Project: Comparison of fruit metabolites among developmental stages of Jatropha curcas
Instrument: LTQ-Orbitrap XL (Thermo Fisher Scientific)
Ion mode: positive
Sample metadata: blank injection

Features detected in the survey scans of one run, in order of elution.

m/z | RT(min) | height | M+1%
820.417 | 20.14 | 1.7e4 | -
534.937 | 20.17 | 4.7e4 | -
102.094 | 20.17 | 2.8e4 | -
554.936 | 20.17 | 1.6e4 | -
235.170 | 20.20 | 3.5e4 | -
169.122 | 20.20 | 1.5e4 | -
411.454 | 20.24 | 2.2e4 | -
1133.742 | 20.24 | 1.7e4 | -
164.136 | 20.24 | 1.6e4 | -
252.071 | 20.24 | 1.4e4 | -
235.185 | 20.27 | 8.1e4 | -
235.175 | 20.27 | 7.7e4 | -
175.036 | 20.27 | 2.2e4 | -
810.446 | 20.27 | 1.8e4 | -
376.047 | 20.27 | 1.8e4 | -
810.380 | 20.27 | 1.6e4 | -
476.306 | 20.30 | 7.2e4 | -
415.950 | 20.30 | 2.6e4 | -
122.126 | 20.30 | 2.5e4 | -
1081.220 | 20.30 | 1.7e4 | -
535.270 | 20.33 | 4.5e4 | -
158.000 | 20.33 | 3.1e4 | -
299.054 | 20.33 | 1.6e4 | -
412.453 | 20.39 | 2.4e4 | -
577.292 | 20.39 | 1.6e4 | -
167.013 | 20.42 | 7.5e4 | -
141.091 | 20.42 | 1.8e4 | -
570.325 | 20.49 | 3.2e4 | -
185.117 | 20.49 | 2.3e4 | -
268.272 | 20.49 | 1.7e4 | -
187.133 | 20.49 | 1.6e4 | -
235.162 | 20.49 | 1.5e4 | -
297.039 | 20.49 | 1.4e4 | -
580.594 | 20.49 | 1.4e4 | -
199.174 | 20.52 | 2.4e4 | -
171.138 | 20.52 | 1.9e4 | -
577.592 | 20.52 | 1.8e4 | -
826.911 | 20.52 | 1.6e4 | -
416.702 | 20.55 | 1.9e4 | -
449.108 | 20.58 | 3.8e4 | -
235.191 | 20.58 | 2.9e4 | -
102.055 | 20.58 | 1.9e4 | -
577.541 | 20.58 | 1.7e4 | -
328.233 | 20.61 | 1.7e4 | -
554.600 | 20.61 | 1.4e4 | -
548.932 | 20.64 | 3.8e4 | -
416.953 | 20.64 | 2.5e4 | -
810.390 | 20.64 | 1.8e4 | 99
577.428 | 20.64 | 1.7e4 | -
274.159 | 20.64 | 1.4e4 | -
188.725 | 20.67 | 1.9e4 | -
185.117 | 20.67 | 1.6e4 | -
158.961 | 20.67 | 1.4e4 | -
232.170 | 20.70 | 1.7e4 | -
822.408 | 20.70 | 1.4e4 | -
173.117 | 20.74 | 1.7e4 | -
250.051 | 20.74 | 1.6e4 | -
179.070 | 20.74 | 1.6e4 | -
222.149 | 20.77 | 1.9e4 | -
103.131 | 20.80 | 1.4e4 | -
520.333 | 20.83 | 6.8e4 | 25
235.187 | 20.83 | 6.3e4 | -
185.117 | 20.83 | 1.7e4 | -
1133.741 | 20.83 | 1.6e4 | -
555.267 | 20.86 | 3.2e4 | -
416.702 | 20.89 | 3.2e4 | -
423.453 | 20.89 | 2.1e4 | -
810.878 | 20.89 | 1.6e4 | -
151.035 | 20.92 | 2.8e4 | -
259.152 | 20.92 | 1.7e4 | -
564.334 | 20.92 | 1.4e4 | -
235.186 | 20.95 | 7.5e4 | -
147.138 | 20.95 | 4.6e4 | -
282.227 | 20.95 | 3.1e4 | -
534.936 | 20.99 | 5.6e4 | -
237.170 | 20.99 | 5.0e4 | -
378.046 | 20.99 | 3.3e4 | -
577.331 | 20.99 | 1.9e4 | -
810.377 | 20.99 | 1.7e4 | -
577.435 | 20.99 | 1.5e4 | -
226.159 | 20.99 | 1.4e4 | -
157.999 | 21.02 | 2.9e4 | -
549.266 | 21.02 | 2.7e4 | -
423.202 | 21.02 | 2.7e4 | -
309.987 | 21.02 | 1.9e4 | -
297.040 | 21.02 | 1.8e4 | -
196.091 | 21.02 | 1.5e4 | -
110.009 | 21.05 | 1.5e4 | -
112.018 | 21.05 | 1.5e4 | -
127.075 | 21.08 | 1.4e4 | -
116.053 | 21.11 | 3.8e4 | -
235.169 | 21.11 | 3.6e4 | -
185.117 | 21.11 | 2.2e4 | -
188.730 | 21.11 | 2.1e4 | -
577.511 | 21.11 | 2.0e4 | -
564.936 | 21.11 | 1.9e4 | -
577.529 | 21.11 | 1.7e4 | -
266.233 | 21.11 | 1.6e4 | -
577.457 | 21.11 | 1.5e4 | -
820.414 | 21.11 | 1.4e4 | -
103.088 | 21.14 | 2.0e4 | -
307.990 | 21.17 | 2.5e4 | -
157.122 | 21.17 | 1.5e4 | -
237.170 | 21.20 | 4.1e4 | -
383.032 | 21.20 | 1.9e4 | -
276.181 | 21.24 | 5.1e4 | -
810.387 | 21.24 | 1.8e4 | -
239.237 | 21.24 | 1.6e4 | -
235.192 | 21.27 | 2.2e4 | -
119.014 | 21.27 | 1.4e4 | -
564.359 | 21.30 | 4.7e4 | -
102.094 | 21.30 | 2.2e4 | -
309.989 | 21.30 | 1.8e4 | -
799.063 | 21.33 | 5.5e4 | 44
199.169 | 21.33 | 1.9e4 | -
412.452 | 21.33 | 1.8e4 | -
236.188 | 21.33 | 1.6e4 | -
225.996 | 21.33 | 1.6e4 | -
986.111 | 21.36 | 4.7e4 | 53
153.014 | 21.36 | 2.0e4 | -
549.266 | 21.36 | 1.9e4 | -
635.296 | 21.36 | 1.6e4 | -
416.953 | 21.39 | 2.1e4 | -
415.950 | 21.42 | 2.8e4 | -
416.702 | 21.42 | 2.8e4 | -
185.117 | 21.42 | 2.2e4 | -
159.102 | 21.42 | 1.5e4 | -
577.661 | 21.42 | 1.4e4 | -
378.046 | 21.45 | 3.2e4 | -
171.138 | 21.45 | 1.7e4 | -
810.447 | 21.45 | 1.6e4 | -
179.064 | 21.48 | 2.9e4 | -
116.976 | 21.51 | 4.4e4 | -
157.999 | 21.51 | 2.9e4 | -
577.748 | 21.51 | 1.9e4 | -
199.170 | 21.51 | 1.4e4 | -
235.186 | 21.55 | 8.1e4 | -
557.276 | 21.55 | 1.6e4 | -
577.549 | 21.55 | 1.6e4 | -
251.034 | 21.58 | 3.0e4 | -
235.171 | 21.58 | 2.5e4 | -
820.415 | 21.61 | 1.4e4 | -
235.194 | 21.64 | 2.1e4 | -
104.107 | 21.64 | 2.1e4 | -
212.118 | 21.67 | 5.5e4 | -
398.177 | 21.67 | 5.3e4 | 70
188.730 | 21.67 | 2.3e4 | -
157.122 | 21.67 | 1.4e4 | -
822.409 | 21.67 | 1.4e4 | -
608.385 | 21.70 | 5.7e4 | -
843.454 | 21.70 | 1.4e4 | -
112.018 | 21.70 | 1.4e4 | -
235.169 | 21.73 | 3.7e4 | -
577.629 | 21.73 | 1.9e4 | -
376.029 | 21.73 | 1.8e4 | -
185.117 | 21.77 | 1.9e4 | -
199.169 | 21.77 | 1.6e4 | -
558.920 | 21.80 | 2.4e4 | 62
548.269 | 21.80 | 1.9e4 | -
225.996 | 21.80 | 1.5e4 | -
380.042 | 21.83 | 2.9e4 | -
188.128 | 21.83 | 2.0e4 | -
173.117 | 21.83 | 2.0e4 | -
284.295 | 21.83 | 1.8e4 | -
285.221 | 21.83 | 1.7e4 | -
183.102 | 21.83 | 1.6e4 | -
548.598 | 21.86 | 5.7e4 | -
430.174 | 21.86 | 1.8e4 | -
810.890 | 21.86 | 1.8e4 | -
555.935 | 21.86 | 1.7e4 | -
1081.220 | 21.86 | 1.6e4 | -
635.296 | 21.86 | 1.6e4 | -
546.947 | 21.89 | 2.1e4 | -
326.254 | 21.89 | 1.5e4 | -
1080.552 | 21.92 | 1.7e4 | -
415.169 | 21.95 | 5.4e4 | -
195.044 | 21.95 | 2.0e4 | -
199.163 | 21.95 | 1.9e4 | -
810.376 | 21.95 | 1.8e4 | -
810.388 | 21.95 | 1.8e4 | -
577.644 | 21.95 | 1.6e4 | -
577.679 | 21.95 | 1.4e4 | -
116.970 | 21.98 | 2.0e4 | -
311.984 | 21.98 | 1.7e4 | -
235.175 | 22.01 | 7.2e4 | -
412.202 | 22.01 | 5.9e4 | -
158.000 | 22.01 | 3.7e4 | -
343.303 | 22.01 | 1.6e4 | -
199.162 | 22.01 | 1.5e4 | -
535.271 | 22.04 | 4.6e4 | -
810.947 | 22.04 | 1.6e4 | -
771.104 | 22.08 | 3.3e4 | -
151.039 | 22.08 | 2.4e4 | -
265.104 | 22.08 | 2.1e4 | -
226.159 | 22.08 | 1.6e4 | -
122.964 | 22.08 | 1.6e4 | -
419.315 | 22.08 | 1.4e4 | -
553.595 | 22.11 | 5.4e4 | -
411.203 | 22.11 | 2.7e4 | -
149.045 | 22.11 | 1.9e4 | -
577.514 | 22.11 | 1.8e4 | -
378.023 | 22.11 | 1.7e4 | -
557.275 | 22.14 | 2.0e4 | -
547.935 | 22.14 | 1.7e4 | 79
558.586 | 22.17 | 3.4e4 | -
541.950 | 22.17 | 2.9e4 | -
415.950 | 22.17 | 2.5e4 | -
151.035 | 22.17 | 2.4e4 | -
279.120 | 22.17 | 1.8e4 | -
577.559 | 22.17 | 1.7e4 | -
128.107 | 22.17 | 1.7e4 | -
535.939 | 22.17 | 1.5e4 | -
383.032 | 22.17 | 1.5e4 | -
411.454 | 22.20 | 3.6e4 | -
433.113 | 22.20 | 2.7e4 | -
188.733 | 22.20 | 1.8e4 | -
785.083 | 22.20 | 1.8e4 | -
297.040 | 22.20 | 1.5e4 | -
211.133 | 22.20 | 1.5e4 | -
230.097 | 22.23 | 2.0e4 | -
185.117 | 22.23 | 1.9e4 | -
271.188 | 22.23 | 1.6e4 | -
199.169 | 22.23 | 1.4e4 | -
174.034 | 22.26 | 2.2e4 | -
145.035 | 22.29 | 5.7e4 | -
556.607 | 22.29 | 4.1e4 | -
423.202 | 22.35 | 1.9e4 | -
151.035 | 22.38 | 3.6e4 | -
307.990 | 22.38 | 2.2e4 | -
577.500 | 22.38 | 1.6e4 | -
378.046 | 22.45 | 2.7e4 | -
412.452 | 22.45 | 1.9e4 | -
1080.552 | 22.45 | 1.8e4 | -
186.076 | 22.45 | 1.7e4 | -
235.186 | 22.48 | 7.6e4 | 20
235.176 | 22.48 | 6.9e4 | -
158.000 | 22.48 | 3.0e4 | -
412.202 | 22.54 | 4.8e4 | -
578.311 | 22.57 | 1.6e4 | -
116.970 | 22.57 | 1.4e4 | -
260.186 | 22.60 | 4.3e4 | -
127.075 | 22.60 | 1.5e4 | -
577.454 | 22.63 | 1.7e4 | -
843.455 | 22.67 | 1.6e4 | -
242.035 | 22.67 | 1.5e4 | -
157.122 | 22.67 | 1.5e4 | -
640.286 | 22.70 | 1.5e4 | -
564.602 | 22.73 | 3.9e4 | -
173.099 | 22.73 | 2.6e4 | -
419.442 | 22.73 | 2.5e4 | -
188.130 | 22.73 | 1.6e4 | -
175.090 | 22.76 | 5.8e4 | -
178.036 | 22.76 | 4.3e4 | -
577.613 | 22.76 | 1.7e4 | -
235.198 | 22.76 | 1.5e4 | -
378.024 | 22.79 | 2.1e4 | -
535.939 | 22.79 | 1.8e4 | -
810.879 | 22.79 | 1.6e4 | -
235.169 | 22.82 | 4.4e4 | -
552.355 | 22.82 | 3.7e4 | -
235.190 | 22.82 | 3.5e4 | -
547.937 | 22.82 | 1.7e4 | -
185.117 | 22.82 | 1.4e4 | -
810.386 | 22.85 | 2.2e4 | 104
827.413 | 22.85 | 1.4e4 | -
415.449 | 22.88 | 6.2e4 | -
1080.887 | 22.88 | 2.1e4 | -
577.428 | 22.88 | 1.5e4 | -
378.044 | 22.92 | 4.0e4 | -
1361.261 | 22.92 | 2.1e4 | -
416.953 | 22.95 | 2.8e4 | -
546.947 | 22.95 | 2.0e4 | -
635.296 | 22.95 | 1.5e4 | -
161.050 | 22.98 | 3.7e4 | -
179.064 | 22.98 | 2.9e4 | -
423.453 | 22.98 | 2.4e4 | -
199.161 | 22.98 | 2.2e4 | -
376.047 | 22.98 | 2.0e4 | -
609.263 | 22.98 | 1.7e4 | -
577.407 | 22.98 | 1.5e4 | -
311.984 | 22.98 | 1.4e4 | -
562.337 | 23.01 | 1.5e4 | -
151.035 | 23.04 | 2.6e4 | -
309.987 | 23.07 | 2.3e4 | -
416.702 | 23.07 | 2.0e4 | -
548.270 | 23.07 | 1.5e4 | -
577.199 | 23.10 | 1.5e4 | -
558.585 | 23.13 | 2.7e4 | -
297.040 | 23.13 | 2.0e4 | -
577.235 | 23.13 | 1.9e4 | -
188.728 | 23.19 | 2.2e4 | -
577.187 | 23.23 | 1.7e4 | -
222.149 | 23.23 | 1.4e4 | -
182.190 | 23.26 | 2.2e4 | -
415.950 | 23.29 | 3.4e4 | -
235.192 | 23.29 | 2.8e4 | -
562.336 | 23.29 | 1.7e4 | -
141.091 | 23.29 | 1.7e4 | -
223.058 | 23.29 | 1.5e4 | -
172.018 | 23.32 | 2.4e4 | -
235.175 | 23.35 | 7.4e4 | -
541.948 | 23.35 | 2.2e4 | -
236.188 | 23.35 | 1.7e4 | -
1080.552 | 23.38 | 2.9e4 | -
535.604 | 23.38 | 2.5e4 | -
217.162 | 23.38 | 2.0e4 | -
570.827 | 23.41 | 2.9e4 | -
174.034 | 23.41 | 2.0e4 | -
534.936 | 23.44 | 3.9e4 | -
411.203 | 23.44 | 2.0e4 | -
185.117 | 23.44 | 1.6e4 | -
810.945 | 23.47 | 1.7e4 | -
309.987 | 23.47 | 1.5e4 | -
577.413 | 23.50 | 1.7e4 | -
235.175 | 23.54 | 5.9e4 | -
141.091 | 23.54 | 1.5e4 | -
161.050 | 23.57 | 3.2e4 | -
609.263 | 23.57 | 1.9e4 | -
169.122 | 23.57 | 1.8e4 | -
118.086 | 23.57 | 1.7e4 | -
580.594 | 23.57 | 1.4e4 | -
376.028 | 23.60 | 2.4e4 | -
378.024 | 23.60 | 2.3e4 | -
609.297 | 23.60 | 2.3e4 | -
810.891 | 23.60 | 2.1e4 | -
577.428 | 23.60 | 1.9e4 | -
657.265 | 23.60 | 1.4e4 | -
296.243 | 23.63 | 3.8e4 | -
273.167 | 23.63 | 3.6e4 | -
172.133 | 23.63 | 2.2e4 | -
199.115 | 23.63 | 1.4e4 | -
548.269 | 23.66 | 1.7e4 | -
111.020 | 23.69 | 4.6e4 | -
235.166 | 23.69 | 1.9e4 | -
235.163 | 23.69 | 1.5e4 | -
103.088 | 23.76 | 1.6e4 | -
415.699 | 23.79 | 6.0e4 | -
151.035 | 23.79 | 3.2e4 | -
232.169 | 23.79 | 1.6e4 | -
230.175 | 23.79 | 1.5e4 | -
416.953 | 23.82 | 2.7e4 | -
810.445 | 23.82 | 1.7e4 | -
557.275 | 23.82 | 1.4e4 | -
235.169 | 23.85 | 4.1e4 | -
376.048 | 23.85 | 2.2e4 | -
577.462 | 23.85 | 1.4e4 | -
235.174 | 23.91 | 6.8e4 | -
810.947 | 23.91 | 1.9e4 | -
239.237 | 23.91 | 1.6e4 | -
179.990 | 23.91 | 1.5e4 | -
235.195 | 23.91 | 1.5e4 | -
343.303 | 23.94 | 1.6e4 | -
547.935 | 23.94 | 1.6e4 | -
152.016 | 23.94 | 1.4e4 | -
534.936 | 23.97 | 6.8e4 | -
235.187 | 23.97 | 6.2e4 | -
221.024 | 24.00 | 2.2e4 | -
234.090 | 24.00 | 1.5e4 | -
192.061 | 24.04 | 7.6e4 | -
295.212 | 24.04 | 1.7e4 | -
1080.552 | 24.04 | 1.7e4 | 146
185.117 | 24.04 | 1.6e4 | -
151.035 | 24.10 | 2.6e4 | -
423.202 | 24.10 | 1.7e4 | -
548.269 | 24.10 | 1.4e4 | -
307.989 | 24.13 | 2.5e4 | -
609.264 | 24.16 | 1.8e4 | -
104.009 | 24.16 | 1.5e4 | -
185.116 | 24.16 | 1.4e4 | -
179.064 | 24.19 | 3.3e4 | -
563.832 | 24.19 | 2.7e4 | -
110.008 | 24.19 | 1.7e4 | -
843.454 | 24.19 | 1.5e4 | -
423.452 | 24.22 | 2.3e4 | -
183.102 | 24.22 | 1.7e4 | -
411.203 | 24.25 | 2.5e4 | -
188.728 | 24.25 | 2.1e4 | -
118.086 | 24.25 | 1.4e4 | -
577.385 | 24.28 | 1.6e4 | -
1361.262 | 24.28 | 1.5e4 | -
380.042 | 24.32 | 2.9e4 | -
158.000 | 24.35 | 2.8e4 | -
548.597 | 24.35 | 2.5e4 | -
378.024 | 24.35 | 2.3e4 | -
810.378 | 24.35 | 2.1e4 | -
412.452 | 24.35 | 1.5e4 | -
376.050 | 24.38 | 1.8e4 | -
250.105 | 24.38 | 1.4e4 | -
577.356 | 24.44 | 1.7e4 | -
554.263 | 24.44 | 1.5e4 | -
102.094 | 24.50 | 2.7e4 | -
100.510 | 24.53 | 1.5e4 | -
103.112 | 24.57 | 6.6e4 | -
235.175 | 24.57 | 6.5e4 | -
151.035 | 24.57 | 2.7e4 | -
184.985 | 24.57 | 1.7e4 | -
242.035 | 24.57 | 1.5e4 | -
821.907 | 24.60 | 2.5e4 | -
343.303 | 24.60 | 1.9e4 | -
577.208 | 24.60 | 1.7e4 | -
